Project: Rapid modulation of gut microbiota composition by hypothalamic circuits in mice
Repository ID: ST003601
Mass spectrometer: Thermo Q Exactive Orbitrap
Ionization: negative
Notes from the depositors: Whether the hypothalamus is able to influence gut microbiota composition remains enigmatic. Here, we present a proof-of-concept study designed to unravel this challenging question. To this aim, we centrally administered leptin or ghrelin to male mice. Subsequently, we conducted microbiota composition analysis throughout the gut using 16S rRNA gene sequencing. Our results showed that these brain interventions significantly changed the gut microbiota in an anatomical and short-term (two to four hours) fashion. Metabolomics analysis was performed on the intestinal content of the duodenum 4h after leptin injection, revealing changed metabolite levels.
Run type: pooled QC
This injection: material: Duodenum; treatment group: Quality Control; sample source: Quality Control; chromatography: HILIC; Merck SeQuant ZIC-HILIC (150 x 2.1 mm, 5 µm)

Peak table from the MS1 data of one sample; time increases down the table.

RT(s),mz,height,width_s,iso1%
1381,159.987,5.1e4,225,-
1381,289.068,4.2e4,103,-
1381,316.875,3.8e4,42,-
1381,138.861,3.3e4,16,-
1384,88.989,4.8e4,67,-
1384,206.922,3.2e4,45,-
1388,146.029,4.9e4,144,-
1388,453.304,3.2e4,29,-
1388,192.034,3.1e4,19,-
1391,91.024,7.8e4,51,-
1391,135.077,3.1e4,42,-
1394,90.994,1.1e5,67,-
1394,248.960,1.1e5,164,-
1394,165.838,4.0e4,55,-
1394,216.885,3.7e4,26,-
1394,193.036,3.4e4,151,-
1394,126.021,3.3e4,29,-
1397,180.974,2.5e5,80,-
1397,265.950,6.8e4,54,-
1397,325.239,5.4e4,93,-
1397,237.950,3.8e4,42,-
1397,316.948,3.7e4,16,-
1397,327.095,3.6e4,26,-
1400,68.996,3.9e5,54,-
1400,228.999,1.8e5,32,-
1400,316.921,5.8e4,67,-
1404,289.902,5.3e4,64,-
1404,132.068,4.8e4,132,-
1404,259.816,4.7e4,71,-
1404,236.005,3.5e4,19,-
1404,315.834,3.1e4,83,-
1404,68.014,2.4e4,32,-
1407,69.009,4.8e4,206,-
1407,304.236,4.7e4,260,-
1407,255.922,4.4e4,42,-
1407,159.966,4.0e4,164,-
1407,141.032,3.8e4,45,-
1410,91.028,4.0e5,38,-
1410,182.998,1.1e5,80,-
1410,225.000,6.5e4,71,-
1410,217.878,4.2e4,48,-
1410,172.986,3.4e4,22,-
1410,73.030,3.1e4,42,-
1413,92.011,9.4e4,170,-
1413,142.997,5.4e4,29,-
1413,124.042,3.3e4,45,-
1416,91.027,3.9e5,32,-
1416,236.954,5.1e4,48,-
1416,116.908,4.6e4,238,-
1420,91.015,1.5e5,35,-
1420,126.906,3.9e4,29,-
1420,136.036,3.2e4,51,-
1423,90.996,1.8e5,77,-
1423,102.935,7.1e4,45,-
1423,90.985,5.1e4,38,-
1423,294.896,2.6e4,29,-
1426,94.973,9.4e4,537,-
1426,228.905,8.0e4,42,-
1426,90.934,6.3e4,42,-
1426,277.906,6.2e4,45,-
1426,163.915,4.1e4,71,-
1429,194.925,2.1e5,67,-
1429,146.925,2.0e5,61,-
1429,182.998,9.3e4,32,-
1429,248.887,5.1e4,74,-
1429,313.098,5.1e4,270,-
1429,197.853,3.0e4,38,-
1432,68.996,3.4e5,29,-
1432,226.910,2.2e5,51,-
1432,90.983,1.4e5,32,-
1432,209.920,1.4e5,99,-
1432,148.920,8.1e4,61,-
1432,148.940,7.3e4,38,-
1432,119.036,5.2e4,26,-
1432,190.950,4.9e4,77,-
1432,187.109,4.4e4,356,-
1432,224.042,3.9e4,19,-
1432,143.036,3.7e4,116,-
1432,137.037,3.4e4,19,-
1432,255.233,3.3e4,29,-
1436,192.930,5.3e5,51,-
1436,136.896,7.6e4,67,-
1436,328.904,5.3e4,67,-
1436,258.937,3.1e4,19,-
1436,206.945,2.4e4,35,-
1439,90.981,3.9e5,45,-
1439,247.892,1.1e5,87,-
1439,260.916,1.1e5,61,-
1439,235.926,5.6e4,93,-
1439,236.005,3.2e4,38,-
1439,192.856,2.9e4,26,-
1442,245.895,6.8e5,103,-
1442,182.986,2.1e5,13,-
1442,98.026,6.2e4,158,-
1442,170.834,5.9e4,29,-
1442,262.911,5.4e4,77,-
1442,91.021,5.2e4,51,-
1442,193.855,3.8e4,67,-
1442,295.228,3.5e4,67,-
1442,194.989,3.3e4,35,-
